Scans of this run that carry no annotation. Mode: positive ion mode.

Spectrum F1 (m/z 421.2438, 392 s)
0-10%: [374.1169]
10-100%: [105.0695; 120.9678; 124.0871; 141.0817; 146.9807; 156.0290; 167.0843; 193.0856; 203.0426; 221.0516; 245.0870; 262.9165; 279.0964; 310.1867; 321.1407; 322.1449; 337.0982; 352.2351; 387.1942; 403.1651; 419.3121]

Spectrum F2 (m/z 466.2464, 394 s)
10-100%: [102.0603; 107.0846; 119.0843; 121.0613; 149.0588; 166.0935; 188.0668; 189.0778; 233.1505; 250.1760; 251.1788; 271.3088; 292.1806; 336.8067; 357.2325; 398.2258; 400.2477; 402.1796; 434.2061; 436.1997; 446.2002; 464.2417]

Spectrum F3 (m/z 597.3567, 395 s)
10-100%: [121.1021; 133.0865; 167.1034; 169.0954; 184.0754; 237.1282; 256.2137; 261.1431; 295.1935; 339.1938; 364.1358; 417.0992; 457.2610; 458.2837; 464.2536; 477.1147; 484.8140; 496.2583; 529.3323; 535.2924; 536.2967; 543.2556]

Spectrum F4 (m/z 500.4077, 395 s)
0-10%: [135.0776; 201.0546; 229.0927; 236.2097; 275.0368; 287.1249; 289.1620; 311.2658; 325.2873; 328.8712; 340.2980; 409.2970; 410.2862; 443.1678; 459.2018; 480.1670]
10-100%: [224.1152; 236.1490; 317.6678; 334.1217; 482.3844; 483.3866]

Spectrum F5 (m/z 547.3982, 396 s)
10-100%: [104.1058; 131.0827; 145.0962; 149.1297; 156.0372; 158.9720; 159.0662; 184.0763; 197.0867; 236.1482; 265.1395; 278.8984; 333.0857; 342.1869; 375.0741; 409.2549; 439.1251; 455.1797; 475.3334; 531.3895; 539.7258; 545.3333]

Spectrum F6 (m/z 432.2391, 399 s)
10-100%: [122.0721; 146.0472; 186.9228; 188.9719; 213.9889; 231.9013; 249.0144; 288.1881; 299.1699; 303.2283; 315.1507; 322.2172; 338.8603; 347.1980; 348.0849; 360.2246; 363.1842; 369.0857; 375.2403; 379.0085; 385.1902; 412.1728]

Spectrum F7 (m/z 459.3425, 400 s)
10-100%: [107.9724; 109.0650; 127.1436; 139.0735; 171.1382; 197.1288; 222.0937; 282.0451; 293.1420; 297.0428; 304.8906; 324.1421; 347.1906; 373.1805; 404.1993; 418.2639; 419.1151; 421.3590; 457.2354; 457.2990; 457.3441; 457.4122]

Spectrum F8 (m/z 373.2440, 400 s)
0-10%: [112.1165; 126.0154; 168.9326; 187.0320; 196.1134; 207.0505; 248.8955; 283.2300; 333.1116]
10-100%: [151.1419; 161.0948; 179.0330; 181.9984; 191.0022; 201.1678; 217.0923; 223.0650; 242.1008; 257.1547; 265.1078; 369.3464; 371.2763]

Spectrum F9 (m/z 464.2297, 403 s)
10-100%: [97.0999; 152.0798; 164.0670; 165.0255; 179.0681; 180.1069; 186.0478; 199.0835; 202.8925; 218.0769; 250.1777; 251.1822; 287.1746; 320.2580; 365.1494; 370.8878; 383.1522; 385.2868; 396.2165; 419.2239; 430.2530; 462.3361]

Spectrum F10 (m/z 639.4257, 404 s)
10-100%: [95.0498; 105.0699; 161.0840; 199.1369; 204.1076; 265.1261; 309.1138; 315.1342; 337.2456; 347.2341; 355.2383; 371.1596; 372.1690; 373.2494; 374.2493; 386.1819; 389.1749; 399.2757; 413.2632; 559.2764; 608.2552; 637.3976]

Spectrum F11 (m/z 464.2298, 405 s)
10-100%: [115.1091; 158.0697; 163.0653; 173.0829; 186.0499; 202.1674; 234.0849; 250.1744; 257.1376; 314.2142; 315.1356; 329.2058; 330.9704; 332.1844; 369.1573; 374.2294; 395.2693; 396.2101; 397.2462; 398.2301; 402.2464; 432.1928]

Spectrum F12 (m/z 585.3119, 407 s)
10-100%: [131.0846; 137.1318; 159.1272; 221.1684; 243.0542; 277.1024; 294.0821; 311.0258; 315.1321; 316.1338; 317.1401; 341.1489; 345.1896; 371.2554; 385.2356; 421.2798; 433.6899; 444.2308; 485.3029; 513.7862; 567.0403; 582.2783]

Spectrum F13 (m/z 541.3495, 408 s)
10-100%: [131.0848; 161.1295; 198.9741; 200.9497; 202.1166; 205.1173; 206.1229; 211.0523; 215.0991; 225.1049; 266.1317; 305.0984; 332.3442; 339.1819; 349.1133; 358.2344; 373.2142; 379.1859; 398.3499; 442.1282; 511.3943; 519.1013]

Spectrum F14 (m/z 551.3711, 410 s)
10-100%: [107.9661; 146.1193; 173.0793; 184.0712; 190.1664; 204.0597; 217.9459; 232.9084; 241.1226; 289.1414; 308.2566; 330.1642; 338.2118; 350.1782; 362.1595; 412.4755; 419.1673; 425.1665; 441.1252; 476.2712; 480.2493; 549.3440]

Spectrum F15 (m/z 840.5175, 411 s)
10-100%: [128.1080; 156.0996; 213.1588; 214.1645; 243.1657; 270.2038; 328.2199; 397.3049; 398.3098; 444.1961; 445.2032; 482.3528; 483.3651; 513.3013; 514.2763; 571.2912; 572.2972; 573.3144; 725.4317; 726.4467; 737.4301; 822.4846]

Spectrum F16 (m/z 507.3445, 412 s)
10-100%: [112.0512; 117.0738; 119.0850; 129.1037; 140.0895; 150.1185; 177.0864; 221.1164; 283.1732; 288.1278; 292.9892; 300.1971; 301.1461; 365.2234; 375.1600; 398.8323; 401.3203; 479.2262; 488.4104; 504.2466; 505.2446; 505.3014]

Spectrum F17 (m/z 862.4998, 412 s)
10-100%: [163.1068; 215.1409; 228.9622; 249.1499; 299.2771; 320.2951; 325.1790; 378.1264; 390.2069; 488.3356; 545.8665; 568.3428; 585.2629; 593.3046; 602.2894; 635.2026; 639.4095; 680.3535; 691.3247; 695.8165; 719.3901; 773.3891]

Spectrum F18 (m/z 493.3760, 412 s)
10-100%: [111.0459; 123.0792; 127.0757; 132.1059; 147.1149; 158.9624; 194.9946; 214.9132; 220.9335; 234.1834; 251.0415; 263.2382; 276.8987; 315.2396; 331.2218; 349.2835; 367.2965; 380.2773; 390.3209; 410.1718; 415.1203; 474.3982]

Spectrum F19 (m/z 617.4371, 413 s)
10-100%: [107.0869; 109.1008; 110.1046; 119.0851; 121.1001; 123.1170; 127.1120; 135.0798; 143.0871; 145.1004; 147.0777; 157.1018; 167.1064; 173.0933; 185.0963; 199.1475; 213.1240; 223.1470; 225.1281; 233.1512; 251.1794; 373.2578]

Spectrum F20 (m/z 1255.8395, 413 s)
0-10%: [294.9469; 295.9492; 329.0980; 498.9018; 552.3004; 636.1991; 639.4875; 639.9897; 640.1155; 641.7278; 642.3128; 642.4074; 643.9865; 706.0942; 899.4995; 929.5972; 1052.9834; 1187.2212; 1213.8099]
10-100%: [639.4027; 640.4075; 641.4144]

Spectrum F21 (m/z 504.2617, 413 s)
10-100%: [107.9702; 110.0209; 133.0518; 159.0673; 166.0782; 211.0872; 243.1168; 255.2044; 266.0541; 308.2634; 316.1792; 350.1334; 401.3031; 408.2662; 414.8351; 442.3170; 444.2291; 446.2278; 453.8558; 469.1918; 486.2560; 488.2769]

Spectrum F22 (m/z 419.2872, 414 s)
10-100%: [105.0721; 142.0531; 171.0556; 178.9925; 195.0606; 197.0782; 202.9353; 211.0149; 235.0880; 244.9293; 293.1340; 295.1520; 301.1624; 319.1552; 333.1577; 351.2477; 353.2053; 358.2384; 361.2016; 374.1340; 376.1385; 397.1396]

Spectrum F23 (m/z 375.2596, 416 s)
10-100%: [118.9198; 131.0806; 141.0733; 143.0945; 145.1024; 161.0972; 175.1489; 187.1399; 188.9227; 194.1088; 198.0577; 199.1038; 201.1732; 205.9064; 214.9800; 225.1733; 269.0339; 281.1802; 289.1445; 309.0542; 323.2435; 350.1000]

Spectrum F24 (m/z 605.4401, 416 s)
10-100%: [102.9836; 172.1213; 174.9843; 190.0651; 200.9507; 202.1341; 204.0003; 262.9538; 263.1603; 286.9968; 287.1992; 289.1553; 309.2431; 320.6545; 336.9215; 367.8940; 449.7533; 452.1538; 540.2771; 545.4520; 545.7867; 599.3323]

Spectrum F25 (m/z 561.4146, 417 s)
10-100%: [105.1170; 133.0450; 141.0471; 220.9311; 232.1331; 250.9462; 253.1421; 288.9189; 292.0965; 292.8997; 353.2214; 387.8427; 425.2280; 429.0409; 463.2917; 466.2865; 483.2108; 501.2652; 517.3350; 518.3223; 541.3963; 559.0798]

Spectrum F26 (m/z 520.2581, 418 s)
10-100%: [121.0571; 130.0616; 146.1144; 149.1297; 158.9017; 173.0769; 325.1099; 335.1516; 335.1880; 342.1762; 347.1865; 360.3437; 390.3315; 424.2559; 429.1687; 453.9365; 461.2805; 462.2042; 479.3177; 494.2143; 517.3680; 518.3714]

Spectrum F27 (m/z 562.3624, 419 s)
10-100%: [149.0517; 158.1147; 170.9972; 185.0902; 210.1511; 220.9347; 227.1099; 262.9174; 278.8448; 304.1362; 319.1620; 353.2082; 355.1896; 401.1949; 405.2292; 413.3402; 421.2190; 443.7617; 513.3132; 518.3759; 545.1668; 560.3916]

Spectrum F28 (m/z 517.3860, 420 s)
10-100%: [143.0988; 152.0724; 207.0668; 211.1101; 247.0078; 263.2177; 277.1757; 281.9608; 328.2101; 334.9106; 341.1677; 354.8597; 356.1317; 358.2419; 385.1697; 402.2560; 405.2874; 406.1813; 497.4135; 514.4193; 515.3362; 515.4149]

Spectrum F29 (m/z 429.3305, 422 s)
10-100%: [141.9749; 148.1178; 158.9642; 170.0383; 175.1102; 188.9221; 190.9876; 193.1251; 209.1282; 221.0326; 222.9333; 225.0242; 240.9183; 257.0898; 267.1196; 289.9605; 295.1927; 303.1894; 381.2737; 385.2752; 394.3559; 427.2490]

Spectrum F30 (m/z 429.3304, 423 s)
10-100%: [90.9773; 116.9055; 146.9986; 150.1399; 158.9623; 175.1472; 211.0698; 216.0782; 223.0613; 223.0910; 224.9826; 243.1664; 251.0406; 299.1866; 311.2827; 317.1105; 325.1743; 336.1942; 347.2197; 360.1886; 386.2410; 400.2113]

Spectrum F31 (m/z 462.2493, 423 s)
10-100%: [159.8992; 186.9661; 204.0468; 207.0327; 257.1634; 290.1641; 293.0768; 299.1143; 347.2160; 358.1631; 359.1959; 364.1921; 377.2780; 379.1591; 393.2228; 408.2782; 416.0966; 433.2061; 434.2008; 441.0914; 443.2927; 460.2448]

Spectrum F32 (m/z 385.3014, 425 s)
10-100%: [115.0537; 130.9255; 139.0428; 183.1110; 249.0799; 256.1176; 263.1270; 269.2710; 278.1045; 285.1314; 295.0767; 299.1529; 303.1724; 315.1890; 321.2100; 324.3136; 346.2228; 366.1850]

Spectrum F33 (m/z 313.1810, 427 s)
10-100%: [94.0649; 98.9799; 112.0215; 117.0669; 133.0977; 134.0845; 138.0285; 145.1009; 148.0234; 152.0502; 153.0571; 154.0621; 159.1149; 160.1106; 166.0704; 167.9325; 201.0570; 207.0956; 214.1021; 221.8828; 235.0819; 242.1061]

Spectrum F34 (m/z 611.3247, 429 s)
0-10%: [123.1186; 200.9951; 217.1210; 288.9181; 300.0997; 316.2312; 319.0772; 324.2027; 333.2233; 336.2392; 356.8538; 360.8955; 369.2077; 399.2113; 417.3767; 435.3298; 538.2843; 551.3048; 565.2838; 609.2188]
10-100%: [318.2398; 319.2398]

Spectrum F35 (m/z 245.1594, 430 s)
10-100%: [105.0696; 117.0685; 121.0625; 128.0593; 129.0677; 130.9976; 131.0848; 142.0764; 143.0849; 144.0923; 145.1019; 146.1062; 155.0854; 156.0904; 157.0969; 158.1080; 159.1150; 166.0773; 171.1164; 185.1303; 194.1212; 227.1432]

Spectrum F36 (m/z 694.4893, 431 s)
10-100%: [158.9650; 159.0066; 264.1940; 276.0771; 288.9281; 313.1818; 348.2441; 360.1736; 365.2983; 396.2461; 398.2252; 399.2145; 400.2151; 401.2261; 401.2832; 402.2345; 403.1631; 428.3691; 475.1381; 507.1551; 610.3341; 656.2381]

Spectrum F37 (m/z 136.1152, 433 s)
10-100%: [106.0605; 108.0837; 120.0781; 121.0874; 122.0947; 134.0961]

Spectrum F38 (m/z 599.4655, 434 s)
10-100%: [107.9654; 110.1087; 167.1033; 177.1707; 182.1215; 210.1400; 220.0666; 221.1337; 226.9364; 291.1620; 302.1444; 305.2127; 306.2194; 310.8864; 314.1938; 318.2363; 379.6557; 437.4129; 457.1396; 504.2375; 530.8348; 556.3306]

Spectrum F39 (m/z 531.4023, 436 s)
10-100%: [186.9554; 217.1123; 243.9307; 255.2014; 256.8861; 270.1309; 287.1246; 331.9748; 373.2988; 406.1340; 433.1444; 462.2386; 467.2241; 475.3683; 485.2387; 487.2663; 493.3075; 495.3374; 495.3744; 510.4460; 529.3930; 529.4692]

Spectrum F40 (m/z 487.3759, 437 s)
10-100%: [142.1191; 159.1143; 160.1074; 181.0960; 233.1077; 243.1033; 275.0780; 297.2057; 311.2463; 317.2084; 334.0432; 339.1660; 349.1641; 367.1921; 368.1921; 385.1801; 414.2780; 419.2674; 422.2843; 447.1415; 470.8421; 472.2207]

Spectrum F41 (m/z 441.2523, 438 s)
10-100%: [95.0844; 111.0803; 148.0760; 159.1117; 163.1461; 217.0789; 218.9183; 228.0668; 253.1345; 261.1317; 267.2111; 283.1742; 285.1738; 289.1602; 312.1774; 333.1888; 344.0730; 347.1551; 365.2812; 410.2625; 410.3419; 411.2686]

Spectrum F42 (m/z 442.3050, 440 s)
10-100%: [117.0667; 181.0616; 181.0790; 191.1029; 196.8907; 203.0142; 217.0149; 230.0796; 236.0926; 276.2021; 283.2386; 285.1799; 299.1894; 322.8523; 324.7539; 327.2225; 342.2269; 358.2339; 381.1528; 410.2663; 411.2754; 424.2917]

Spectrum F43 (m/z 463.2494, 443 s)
10-100%: [94.0649; 152.0506; 157.0956; 161.0590; 175.0472; 175.1130; 180.1767; 192.1061; 227.0922; 263.0969; 277.0733; 311.2372; 316.2677; 320.2443; 343.1954; 343.2594; 344.2014; 349.3034; 361.2014; 362.2099; 363.2092; 461.2419]

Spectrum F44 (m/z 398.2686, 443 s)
10-100%: [123.1164; 131.0029; 131.0798; 135.0797; 149.1272; 158.9672; 171.0105; 190.1718; 209.1156; 210.1139; 213.1597; 218.1221; 236.9318; 238.1464; 287.1237; 319.2193; 326.2556; 327.9474; 331.6846; 341.1057; 343.1927; 361.2320]

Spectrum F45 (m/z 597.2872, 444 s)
0-10%: [97.1022; 173.1306; 200.9497; 228.8926; 283.1426; 450.2388; 475.2324; 481.2623; 483.3822; 503.2374; 519.2991; 521.2646; 537.8234; 556.2906; 564.2311; 565.2397; 566.2675]
10-100%: [553.2819; 554.2851; 555.2855; 579.2643; 580.2726]

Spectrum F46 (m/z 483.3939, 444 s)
10-100%: [145.0964; 148.1133; 159.1103; 164.9954; 181.0784; 186.8984; 191.1780; 194.9304; 196.9389; 206.1663; 220.1819; 227.1286; 243.0614; 262.9118; 327.1771; 334.1617; 415.2332; 417.2919; 441.1466; 480.4157; 481.2603; 481.3540]

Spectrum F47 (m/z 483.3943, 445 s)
10-100%: [160.1310; 178.0142; 209.1143; 210.9256; 218.9226; 227.1614; 246.0272; 282.8950; 285.1822; 311.2551; 317.1996; 320.3300; 327.1876; 356.0500; 360.9071; 370.1608; 399.2211; 410.2032; 419.3228; 466.3084; 481.2227; 481.3648]

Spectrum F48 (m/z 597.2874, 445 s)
10-100%: [105.0722; 171.1147; 223.9185; 263.1440; 277.1423; 289.1517; 308.2113; 311.2492; 392.8841; 459.7281; 483.3838; 483.4518; 504.2555; 521.3402; 522.0084; 526.2321; 553.2818; 554.2938; 555.2866; 563.2242; 579.2584; 590.7584]

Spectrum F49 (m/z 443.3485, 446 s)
10-100%: [95.0869; 109.0691; 109.1003; 130.0799; 135.1122; 141.1207; 165.0489; 167.0982; 172.9550; 181.0997; 184.9011; 194.0199; 231.2108; 237.9286; 283.1893; 293.1760; 304.1612; 307.2233; 337.1953; 351.3078; 376.1853; 381.9899]

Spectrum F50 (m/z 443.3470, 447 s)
10-100%: [119.0867; 121.0603; 145.0553; 152.0750; 163.1494; 172.0843; 189.1603; 200.9611; 214.9153; 219.1461; 220.9322; 227.1790; 295.9868; 297.2516; 311.2335; 317.1459; 320.3117; 425.3508; 426.1885; 441.2209; 441.3183; 441.4132]

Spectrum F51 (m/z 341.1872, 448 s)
10-100%: [105.0697; 111.9821; 119.0173; 123.1180; 124.9890; 132.0913; 149.1316; 159.1105; 161.1267; 166.0264; 173.1292; 184.0408; 185.0871; 205.0431; 214.0491; 223.0598; 245.0727; 248.1065; 251.0935; 256.0946; 263.0880; 275.1093]

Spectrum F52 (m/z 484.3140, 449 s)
10-100%: [100.1098; 107.0871; 109.0978; 161.0926; 175.1448; 203.1395; 204.1452; 243.1309; 244.1331; 262.9202; 294.1843; 302.2448; 324.2273; 325.2269; 330.2394; 331.2377; 347.1938; 348.1897; 352.2253; 353.2249; 370.2324; 371.2354]

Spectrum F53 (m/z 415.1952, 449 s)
10-100%: [107.0825; 130.9980; 150.0566; 155.0811; 169.0454; 173.1402; 201.1355; 213.0864; 233.1293; 264.1447; 311.3029; 323.2276; 327.1935; 330.3072; 340.2964; 347.1933; 348.1990; 354.2444; 382.2451; 413.2773; 413.3232; 413.3758]

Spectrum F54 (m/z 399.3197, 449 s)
10-100%: [109.0978; 113.0923; 152.0820; 153.0210; 167.0306; 174.0107; 183.0324; 223.0577; 224.1112; 230.1579; 268.3044; 278.2032; 279.2000; 287.0974; 305.1951; 334.2074; 337.1902; 341.1738; 342.1729; 360.1875; 379.2200; 397.2852]

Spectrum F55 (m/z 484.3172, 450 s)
10-100%: [100.1105; 105.0677; 107.0838; 134.1026; 161.1308; 203.1409; 204.1412; 222.1106; 243.1333; 244.1316; 302.2450; 324.2303; 330.2384; 331.2489; 341.1745; 347.1957; 348.1967; 352.2233; 353.2267; 370.2325; 371.2274; 445.1414]

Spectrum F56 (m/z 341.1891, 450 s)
10-100%: [104.9994; 124.9913; 129.9886; 131.0094; 131.0834; 151.0397; 157.0128; 159.0401; 161.0055; 165.0560; 179.0719; 183.0336; 193.0504; 205.0495; 206.0627; 223.0614; 241.0686; 245.1187; 249.0761; 259.1453; 263.0948; 326.1683]

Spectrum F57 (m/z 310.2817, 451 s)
10-100%: [95.0867; 98.9818; 107.0827; 109.1021; 121.1018; 122.0717; 125.0571; 135.1119; 145.0264; 151.1070; 153.1247; 156.1007; 157.1066; 161.1295; 167.1003; 181.1501; 197.0473; 201.0936; 241.0913; 268.2723; 279.1772; 303.1824]

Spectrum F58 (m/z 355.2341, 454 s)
10-100%: [105.0046; 110.9957; 123.0080; 181.1609; 193.0781; 195.0548; 235.1335; 237.1490; 243.1289; 244.0888; 251.1791; 261.1359; 267.1604; 268.1659; 268.2234; 272.1621; 285.1673; 286.1738; 288.1704; 292.2559; 303.1806; 304.1880]

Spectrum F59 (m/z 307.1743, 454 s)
0-10%: [303.2275]
10-100%: [109.1021; 133.1091; 136.9083; 149.1270; 165.0536; 165.8575; 167.1080; 179.1387; 185.1308; 188.9194; 219.0958; 244.1354; 246.7326; 249.1268; 265.1047; 267.1638; 285.1692; 286.1671; 303.1830; 304.1917; 305.1606]

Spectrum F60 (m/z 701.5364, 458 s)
10-100%: [147.0736; 158.9633; 220.9326; 226.9455; 227.9541; 282.1187; 333.1909; 334.2417; 347.1758; 353.1979; 369.3047; 381.2824; 399.2292; 412.2778; 452.0478; 495.7425; 535.1680; 569.4288; 598.4846; 614.1317; 662.2483; 699.3422]

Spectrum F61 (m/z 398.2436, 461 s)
0-10%: [82.9167; 135.0844; 138.0884; 155.0817; 213.0727; 223.0913; 249.0771; 250.0869; 251.0918; 252.0641; 268.1392; 285.0847; 314.1393; 368.1810]
10-100%: [149.0222; 150.0251; 240.1000; 241.1041; 266.0761; 267.0895; 268.0967; 296.1278]

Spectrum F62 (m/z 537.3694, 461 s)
10-100%: [129.0536; 135.0058; 158.9621; 161.1324; 181.0889; 182.1215; 207.0901; 216.9745; 227.0714; 237.9194; 276.2029; 311.2831; 317.8875; 347.1236; 354.7479; 359.1699; 362.6597; 363.2208; 437.1798; 466.2997; 477.3290; 478.3280]

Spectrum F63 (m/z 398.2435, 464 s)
10-100%: [59.0692; 95.0828; 121.1030; 149.0236; 151.1120; 158.0973; 203.1478; 239.0918; 240.1003; 250.0757; 263.1274; 270.0716; 270.1959; 293.1778; 296.1247; 311.1896; 311.3423; 312.1937; 314.1263; 318.0999; 329.2042; 354.1653]

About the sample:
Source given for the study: Scleractinia
Instrument: maXis
Preparation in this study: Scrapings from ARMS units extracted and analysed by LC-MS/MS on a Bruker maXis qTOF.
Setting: coral reef with pH gradient, Papua New Guinea
Method: maXis qTOF LC-MS
Material: ARMS unit scrapings
Title: Papua New Guinea pH gradient ARMS
